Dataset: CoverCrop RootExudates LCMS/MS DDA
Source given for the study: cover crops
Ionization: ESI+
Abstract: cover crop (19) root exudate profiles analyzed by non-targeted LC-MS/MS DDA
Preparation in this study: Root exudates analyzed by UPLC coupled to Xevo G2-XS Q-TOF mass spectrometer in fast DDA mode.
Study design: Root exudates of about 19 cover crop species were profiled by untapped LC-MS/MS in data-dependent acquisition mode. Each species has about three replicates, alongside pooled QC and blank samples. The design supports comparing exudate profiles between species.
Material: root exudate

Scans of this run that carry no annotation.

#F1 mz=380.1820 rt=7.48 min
340.194, 61.8%
339.236, 28.5%
334.197, 31.9%
323.147, 90.2%
323.128, 28.5%
293.144, 100.0%
266.254, 25.0%
253.120, 29.2%
238.152, 27.8%
225.088, 31.9%
197.007, 23.6%
170.121, 25.0%
152.150, 31.9%
136.059, 56.2%

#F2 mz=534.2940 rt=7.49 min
525.766, 3.6%
517.294, 3.9%
516.311, 7.9%
473.238, 3.7%
361.132, 3.5%
351.234, 5.5%
185.091, 3.5%
184.072, 100.0%
160.078, 8.9%
145.056, 4.3%
125.008, 4.2%
125.000, 4.2%
104.113, 24.0%
104.106, 54.4%

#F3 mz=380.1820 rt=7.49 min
369.197, 44.1%
323.142, 100.0%
311.177, 39.5%
293.156, 62.1%
293.139, 59.9%
266.250, 31.0%
251.220, 53.4%
240.162, 35.6%
202.129, 25.7%
197.088, 34.3%
196.036, 27.0%
180.082, 28.3%
131.084, 39.5%
83.001, 27.7%

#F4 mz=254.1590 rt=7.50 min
239.169, 4.3%
225.152, 8.1%
224.144, 10.4%
211.138, 6.0%
210.132, 7.6%
198.131, 2.5%
197.120, 3.1%
196.110, 7.6%
184.114, 3.9%
172.121, 4.1%
172.108, 15.8%
171.104, 100.0%
170.098, 12.7%

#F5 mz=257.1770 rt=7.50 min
242.193, 19.8%
230.097, 15.0%
228.176, 22.3%
215.173, 16.6%
214.148, 15.9%
213.147, 16.6%
201.150, 15.5%
200.151, 23.2%
200.139, 58.2%
199.133, 100.0%
187.139, 17.0%
186.125, 62.9%
185.115, 24.7%
172.109, 19.3%

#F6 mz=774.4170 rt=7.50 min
759.425, 7.5%
758.407, 22.8%
757.402, 60.9%
431.195, 7.6%
343.158, 12.7%
343.143, 12.8%
299.129, 100.0%
177.118, 22.6%
161.081, 9.0%
133.093, 10.5%
133.086, 18.2%
133.079, 12.0%
131.071, 10.9%
89.063, 23.0%

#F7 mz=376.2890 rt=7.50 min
335.225, 7.7%
320.124, 8.0%
295.243, 16.3%
294.259, 40.3%
294.242, 100.0%
276.233, 12.0%
225.095, 11.9%
204.073, 8.8%
158.095, 10.8%
149.105, 8.3%
127.041, 13.0%
126.128, 8.1%
123.082, 8.3%
91.056, 7.7%

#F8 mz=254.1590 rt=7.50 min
239.166, 12.1%
225.150, 16.4%
224.145, 16.9%
211.139, 10.2%
211.131, 5.3%
210.125, 12.6%
198.127, 4.9%
196.111, 11.6%
172.116, 8.8%
172.107, 8.5%
171.104, 100.0%
170.109, 3.3%
170.099, 5.8%
170.091, 4.1%

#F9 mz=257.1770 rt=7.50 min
242.184, 10.9%
230.095, 6.9%
228.175, 26.1%
227.168, 10.8%
214.160, 26.6%
201.146, 7.4%
200.151, 13.1%
200.137, 25.0%
199.132, 100.0%
198.124, 15.8%
186.129, 22.0%
186.118, 24.1%
185.119, 12.3%
128.051, 8.9%

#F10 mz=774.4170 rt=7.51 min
774.422, 69.4%
757.402, 23.1%
757.367, 14.6%
675.293, 14.1%
639.334, 20.0%
343.157, 20.9%
307.171, 12.6%
300.131, 14.3%
299.127, 100.0%
240.101, 13.0%
221.139, 12.2%
160.073, 16.8%
135.081, 16.4%
133.081, 40.1%

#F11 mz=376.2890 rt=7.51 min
346.245, 19.6%
343.128, 25.5%
335.183, 23.0%
319.193, 23.6%
317.167, 19.1%
310.130, 32.4%
294.256, 34.6%
294.243, 100.0%
294.233, 36.9%
252.105, 20.5%
173.051, 21.0%
109.095, 28.7%
105.036, 19.6%
83.092, 19.1%

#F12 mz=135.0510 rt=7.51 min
120.057, 9.0%
119.051, 2.4%
115.057, 9.1%
108.053, 6.0%
107.050, 100.0%
103.057, 2.2%
95.054, 3.8%
95.046, 2.9%
94.045, 2.3%
91.055, 16.4%
79.057, 8.3%
78.044, 4.3%
77.039, 43.0%

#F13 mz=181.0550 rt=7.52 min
167.077, 74.5%
167.069, 35.1%
166.070, 61.9%
165.071, 19.0%
153.068, 24.5%
152.062, 26.6%
142.062, 19.0%
140.057, 60.8%
140.043, 22.3%
127.059, 33.1%
121.014, 17.4%
113.039, 34.2%
98.962, 100.0%
57.939, 23.9%

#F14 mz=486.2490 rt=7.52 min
432.276, 9.3%
368.187, 16.5%
367.173, 11.9%
323.159, 18.3%
319.156, 12.4%
319.143, 22.5%
289.131, 36.5%
288.127, 92.4%
258.120, 12.4%
258.111, 10.2%
257.108, 100.0%
256.102, 57.2%
251.127, 9.3%
160.082, 12.9%

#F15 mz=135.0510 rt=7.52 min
120.056, 6.7%
119.046, 3.2%
115.056, 17.2%
108.052, 5.1%
107.051, 100.0%
95.050, 5.7%
94.045, 2.2%
91.053, 16.9%
89.037, 3.8%
79.052, 9.2%
78.041, 2.1%
77.039, 56.8%

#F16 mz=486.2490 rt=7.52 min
367.193, 7.4%
323.155, 7.0%
319.147, 29.1%
289.139, 7.8%
289.126, 9.4%
288.132, 50.4%
288.119, 18.6%
258.118, 11.8%
258.108, 10.3%
257.106, 100.0%
256.103, 35.3%
256.093, 17.0%
180.141, 9.3%
160.075, 11.9%

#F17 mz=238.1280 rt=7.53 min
224.143, 16.7%
224.133, 4.5%
223.135, 100.0%
222.128, 22.8%
210.126, 16.1%
209.129, 23.7%
209.120, 36.4%
208.114, 18.1%
196.110, 4.7%
195.112, 7.1%
194.095, 4.3%
191.085, 2.9%
181.090, 3.6%
95.091, 2.4%

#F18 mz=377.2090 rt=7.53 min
377.207, 100.0%
346.149, 59.3%
274.044, 35.3%
264.126, 40.5%
256.096, 32.3%
243.103, 33.8%
219.098, 41.3%
217.084, 35.3%
196.087, 48.8%
190.135, 49.5%
163.114, 33.8%
149.035, 51.1%
141.054, 45.8%
127.079, 31.5%

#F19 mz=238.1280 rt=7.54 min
224.139, 7.0%
223.157, 3.2%
223.135, 100.0%
222.127, 10.2%
211.127, 3.1%
210.128, 14.1%
209.121, 74.1%
208.112, 21.0%
196.108, 4.7%
195.098, 4.8%
194.095, 5.0%
182.093, 2.9%
180.081, 3.2%
123.090, 3.8%

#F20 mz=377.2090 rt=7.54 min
333.127, 48.7%
302.113, 65.4%
302.101, 100.0%
264.132, 56.5%
263.154, 48.7%
261.155, 45.3%
248.186, 44.8%
225.147, 55.5%
222.110, 74.9%
191.110, 45.8%
185.022, 50.6%
181.086, 66.2%
141.063, 62.3%
123.042, 58.6%

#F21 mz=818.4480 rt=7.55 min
818.439, 100.0%
802.440, 16.5%
801.418, 25.1%
431.227, 9.5%
387.177, 9.1%
343.149, 12.7%
300.127, 13.1%
299.125, 48.3%
177.123, 11.4%
177.111, 31.1%
174.029, 9.2%
133.086, 35.5%
117.072, 12.4%
89.065, 12.1%

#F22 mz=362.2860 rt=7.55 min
321.202, 19.2%
321.164, 17.1%
318.302, 18.8%
305.219, 17.1%
284.108, 32.2%
281.141, 100.0%
219.096, 18.8%
216.150, 20.5%
204.092, 22.2%
196.084, 17.1%
187.103, 25.5%
169.054, 18.0%
120.111, 18.2%
120.101, 69.6%

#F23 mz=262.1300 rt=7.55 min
247.131, 8.5%
246.125, 10.4%
234.107, 11.0%
233.128, 8.6%
232.110, 8.8%
218.097, 8.4%
204.081, 10.0%
192.079, 8.3%
191.079, 100.0%
191.071, 44.0%
190.075, 7.1%
149.121, 12.2%
133.105, 8.4%
105.072, 7.0%

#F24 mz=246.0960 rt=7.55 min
232.110, 5.6%
232.099, 7.2%
231.106, 100.0%
230.097, 14.8%
230.085, 5.6%
218.110, 5.8%
218.099, 20.4%
218.088, 10.2%
217.092, 10.7%
202.074, 8.5%
191.142, 5.5%
155.075, 5.3%
133.098, 7.5%
124.091, 20.2%

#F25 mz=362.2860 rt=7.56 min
345.044, 18.0%
303.154, 24.9%
302.198, 16.5%
301.146, 28.8%
281.139, 100.0%
275.210, 18.0%
220.074, 19.4%
203.105, 17.4%
200.070, 16.8%
187.068, 19.0%
185.043, 31.2%
173.082, 19.5%
167.063, 18.0%
120.102, 42.3%

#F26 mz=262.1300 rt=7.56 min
262.128, 9.7%
247.134, 10.1%
235.092, 8.9%
232.112, 15.4%
231.111, 8.4%
205.096, 8.0%
204.089, 10.7%
192.080, 11.5%
191.087, 31.1%
191.077, 100.0%
190.073, 12.6%
189.072, 7.3%
176.058, 7.8%
107.085, 5.9%

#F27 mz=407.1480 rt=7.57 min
407.149, 2.8%
377.163, 30.1%
376.158, 100.0%
375.150, 26.0%
361.227, 3.7%
361.135, 5.0%
334.144, 14.1%
333.140, 32.7%
332.129, 5.3%
259.101, 3.9%
258.093, 12.6%
247.098, 3.1%
224.177, 2.8%
210.202, 3.5%

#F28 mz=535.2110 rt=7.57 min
399.166, 93.0%
398.167, 61.9%
398.152, 27.7%
384.149, 30.8%
355.211, 24.1%
288.133, 23.6%
288.118, 49.4%
269.109, 37.3%
268.098, 20.9%
257.118, 31.8%
257.108, 100.0%
255.092, 34.8%
184.076, 28.0%
160.075, 42.3%

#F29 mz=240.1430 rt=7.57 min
226.152, 14.6%
225.151, 100.0%
224.148, 21.0%
212.144, 14.9%
211.134, 31.8%
210.133, 15.9%
210.124, 22.1%
198.135, 21.2%
197.117, 14.9%
196.117, 21.6%
183.099, 14.9%
182.097, 74.6%
109.101, 14.3%
107.089, 13.6%

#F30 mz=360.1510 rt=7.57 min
319.194, 19.5%
319.166, 18.0%
217.085, 57.6%
199.086, 24.0%
189.103, 55.6%
189.090, 69.4%
173.095, 28.1%
171.081, 54.0%
161.098, 41.0%
147.082, 25.0%
123.045, 54.3%
121.029, 100.0%
107.051, 21.1%
95.049, 31.8%

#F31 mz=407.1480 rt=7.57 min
407.142, 3.4%
377.178, 7.2%
377.158, 15.7%
376.179, 10.0%
376.157, 100.0%
375.149, 41.3%
374.972, 3.8%
334.143, 12.0%
333.139, 49.1%
321.151, 3.5%
258.092, 10.3%
252.201, 3.5%
247.097, 4.7%
240.194, 4.2%

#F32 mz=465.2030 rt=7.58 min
403.189, 3.0%
319.167, 5.6%
319.157, 2.3%
318.161, 29.2%
288.148, 16.8%
287.142, 100.0%
286.132, 4.9%
272.115, 3.2%

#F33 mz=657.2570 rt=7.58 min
640.286, 48.3%
626.263, 48.3%
553.235, 84.5%
497.067, 68.8%
486.197, 50.9%
467.196, 85.4%
467.177, 100.0%
467.061, 68.9%
381.147, 52.6%
317.245, 50.9%
313.105, 49.1%
243.216, 58.6%
203.090, 44.8%
160.081, 71.8%

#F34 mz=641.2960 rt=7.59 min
624.450, 85.3%
611.326, 100.0%
606.256, 96.0%
601.259, 86.6%
601.220, 60.0%
595.250, 86.6%
539.319, 77.3%
539.285, 72.0%
506.242, 57.3%
307.934, 69.3%
291.069, 60.0%
251.078, 65.3%
222.139, 58.6%
208.147, 70.6%

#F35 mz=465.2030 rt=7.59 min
403.195, 2.6%
319.166, 5.9%
318.175, 4.2%
318.161, 26.2%
288.146, 10.0%
287.142, 100.0%
286.134, 2.2%

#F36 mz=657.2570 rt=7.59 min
647.356, 44.1%
617.355, 39.3%
510.316, 42.1%
498.083, 38.0%
497.082, 40.7%
495.282, 52.4%
477.681, 40.0%
467.070, 72.4%
466.061, 100.0%
447.288, 74.5%
381.158, 49.1%
293.160, 35.9%
160.075, 86.9%
129.076, 48.3%

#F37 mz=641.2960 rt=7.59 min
627.336, 27.9%
623.242, 24.2%
613.143, 21.3%
611.274, 25.0%
601.259, 29.5%
572.284, 19.7%
535.254, 23.0%
517.233, 19.7%
476.175, 22.2%
416.071, 18.9%
396.073, 23.4%
351.186, 33.2%
257.102, 18.1%
160.077, 100.0%

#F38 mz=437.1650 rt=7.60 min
437.159, 100.0%
421.221, 18.7%
406.174, 32.7%
396.215, 17.5%
351.199, 21.7%
351.109, 17.1%
327.135, 27.8%
247.027, 14.9%
238.086, 17.5%
184.075, 26.3%
168.045, 18.3%
161.132, 18.3%
160.073, 25.1%
130.066, 15.2%

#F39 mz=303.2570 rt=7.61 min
286.256, 61.1%
286.105, 13.4%
272.083, 12.8%
271.105, 22.2%
259.120, 36.2%
259.085, 13.4%
258.115, 100.0%
257.107, 36.1%
245.096, 27.2%
244.100, 44.5%
244.087, 24.4%
243.097, 36.0%
224.076, 15.9%
157.110, 17.7%

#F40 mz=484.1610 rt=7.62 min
430.123, 32.9%
422.151, 24.0%
391.137, 34.4%
390.120, 100.0%
373.123, 44.5%
363.135, 45.9%
362.127, 74.6%
362.110, 30.9%
348.119, 26.4%
342.141, 24.3%
293.086, 72.9%
247.091, 26.9%
234.085, 41.7%
160.079, 61.4%

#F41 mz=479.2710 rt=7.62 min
462.114, 38.1%
435.294, 40.9%
393.170, 38.7%
380.174, 37.9%
378.141, 34.2%
293.143, 35.7%
283.191, 100.0%
283.182, 57.5%
267.193, 43.1%
245.111, 34.2%
211.145, 46.8%
163.119, 37.2%
160.079, 36.4%
135.084, 38.7%

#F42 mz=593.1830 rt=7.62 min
563.176, 7.9%
557.407, 7.4%
460.135, 21.3%
459.129, 50.1%
429.115, 24.7%
428.108, 100.0%
427.108, 8.2%
418.214, 8.1%
400.146, 32.0%
371.142, 7.4%
371.130, 12.7%
370.138, 32.0%
370.124, 23.9%
160.080, 10.2%

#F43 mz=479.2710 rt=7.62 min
399.172, 43.6%
398.200, 45.7%
363.138, 43.6%
351.222, 52.1%
349.074, 71.3%
346.154, 48.9%
293.200, 100.0%
285.226, 43.6%
283.179, 46.8%
270.107, 43.6%
230.131, 59.6%
211.096, 45.7%
173.123, 50.0%
160.076, 68.1%

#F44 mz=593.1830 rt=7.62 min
563.270, 12.1%
501.175, 11.9%
460.138, 19.4%
459.144, 14.3%
459.126, 34.9%
429.215, 9.5%
429.119, 19.1%
428.111, 100.0%
403.355, 10.5%
400.143, 37.3%
370.136, 60.4%
370.118, 21.4%
160.080, 17.6%
160.071, 15.2%

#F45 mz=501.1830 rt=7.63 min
486.194, 11.9%
486.179, 17.4%
385.163, 10.0%
385.148, 10.0%
384.164, 29.7%
384.148, 100.0%
360.155, 44.0%
359.159, 13.9%
359.138, 11.6%
358.134, 25.7%
269.108, 13.1%
245.105, 16.0%
142.065, 73.1%
130.065, 23.5%

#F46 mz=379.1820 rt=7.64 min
322.098, 84.8%
295.112, 64.5%
294.102, 88.6%
293.144, 91.5%
256.106, 83.3%
238.163, 100.0%
193.106, 60.3%
177.161, 55.2%
171.082, 64.2%
141.081, 60.3%
133.089, 56.5%
132.087, 69.3%
130.071, 91.2%
130.062, 56.5%

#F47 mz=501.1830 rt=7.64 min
486.184, 38.6%
473.174, 11.9%
442.145, 12.9%
385.157, 48.5%
384.149, 100.0%
360.159, 28.4%
359.143, 11.7%
358.132, 52.5%
269.108, 23.0%
245.108, 18.6%
142.072, 23.9%
142.064, 77.1%
130.064, 33.6%
115.055, 17.4%

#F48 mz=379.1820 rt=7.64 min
315.227, 61.8%
290.106, 42.7%
287.040, 42.7%
283.113, 47.2%
280.131, 100.0%
274.133, 42.7%
257.044, 43.8%
245.106, 51.7%
223.140, 42.7%
194.049, 42.7%
181.108, 91.1%
153.092, 57.3%
145.049, 49.4%
105.076, 58.4%

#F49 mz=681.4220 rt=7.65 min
588.195, 63.2%
536.259, 57.9%
522.350, 51.3%
521.306, 65.8%
475.228, 57.9%
460.302, 100.0%
459.332, 55.3%
455.151, 53.9%
298.124, 51.3%
284.316, 64.5%
257.119, 60.5%
229.086, 55.3%
168.123, 53.9%
160.073, 59.2%

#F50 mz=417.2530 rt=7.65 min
328.133, 45.7%
314.107, 61.7%
278.124, 53.2%
267.856, 52.1%
260.143, 71.3%
260.116, 64.9%
242.145, 51.1%
234.039, 64.9%
178.131, 47.9%
174.116, 55.3%
162.062, 46.8%
160.075, 100.0%
121.066, 55.3%
95.084, 45.7%

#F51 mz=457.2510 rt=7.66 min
439.270, 46.4%
427.165, 40.7%
334.062, 59.2%
311.130, 100.0%
311.110, 46.3%
287.165, 32.4%
269.114, 47.2%
255.101, 45.4%
233.083, 38.9%
168.046, 55.6%
160.076, 35.2%
137.135, 35.2%
120.087, 31.5%
79.053, 43.5%

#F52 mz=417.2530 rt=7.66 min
401.145, 71.0%
399.249, 91.3%
387.183, 100.0%
376.135, 81.2%
266.165, 55.1%
187.113, 71.0%
179.150, 71.0%
145.099, 68.1%
130.066, 65.3%
125.095, 55.5%
121.100, 60.9%
120.087, 59.4%
109.071, 88.4%
70.064, 55.1%

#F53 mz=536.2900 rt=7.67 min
518.268, 19.6%
399.265, 17.5%
379.304, 19.2%
375.183, 48.3%
348.224, 50.3%
348.205, 28.7%
292.192, 100.0%
292.181, 38.2%
277.146, 19.2%
272.094, 19.2%
209.105, 18.8%
160.081, 22.4%
151.117, 22.0%
123.082, 18.1%

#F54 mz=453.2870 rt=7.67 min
389.080, 2.4%
372.237, 10.9%
371.237, 100.0%
353.227, 3.0%
339.113, 4.5%
328.080, 2.2%
298.079, 3.6%
281.079, 3.0%
261.109, 2.4%
249.165, 2.1%
172.136, 4.4%
160.071, 2.2%
151.083, 3.1%
147.046, 2.3%

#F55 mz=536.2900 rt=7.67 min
536.284, 85.7%
486.506, 34.2%
432.198, 50.7%
431.190, 28.9%
359.109, 27.8%
356.288, 71.2%
354.133, 38.2%
348.214, 33.2%
348.090, 33.6%
292.199, 34.6%
292.186, 100.0%
249.064, 45.7%
160.079, 36.5%
145.046, 29.5%

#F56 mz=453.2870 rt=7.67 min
395.182, 3.6%
372.239, 16.0%
371.238, 100.0%
371.087, 4.5%
353.234, 5.9%
353.220, 3.8%
328.151, 3.7%
327.143, 3.3%
324.141, 3.8%
257.067, 3.5%
251.101, 3.6%
232.095, 4.0%
183.091, 3.1%
182.162, 3.2%

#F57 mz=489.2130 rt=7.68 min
459.282, 38.2%
459.264, 41.9%
448.163, 41.0%
444.246, 100.0%
414.136, 40.1%
407.218, 38.2%
389.234, 39.2%
361.255, 50.1%
330.170, 81.2%
285.129, 48.2%
197.092, 55.5%
195.090, 41.0%
184.126, 37.3%
120.083, 60.1%

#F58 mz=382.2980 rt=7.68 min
336.262, 14.3%
304.124, 10.6%
301.172, 10.4%
264.178, 10.0%
241.135, 24.0%
241.124, 33.6%
173.136, 17.0%
171.142, 32.2%
159.117, 10.4%
143.121, 16.5%
120.093, 15.0%
104.107, 66.2%
102.092, 100.0%
95.086, 23.5%

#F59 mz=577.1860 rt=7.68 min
547.193, 61.4%
546.191, 100.0%
518.193, 19.2%
516.173, 20.9%
515.194, 30.2%
515.173, 69.1%
487.178, 18.6%
431.152, 14.5%
430.132, 68.3%
370.139, 17.2%
369.193, 19.2%
354.120, 14.0%
225.108, 13.1%
193.057, 13.1%

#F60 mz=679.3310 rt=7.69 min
649.214, 18.6%
644.451, 17.4%
639.178, 16.6%
639.077, 26.4%
618.251, 92.5%
617.294, 18.5%
564.224, 26.4%
523.222, 28.7%
500.208, 17.4%
484.073, 18.9%
370.179, 17.0%
263.144, 18.9%
217.064, 23.8%
160.078, 100.0%
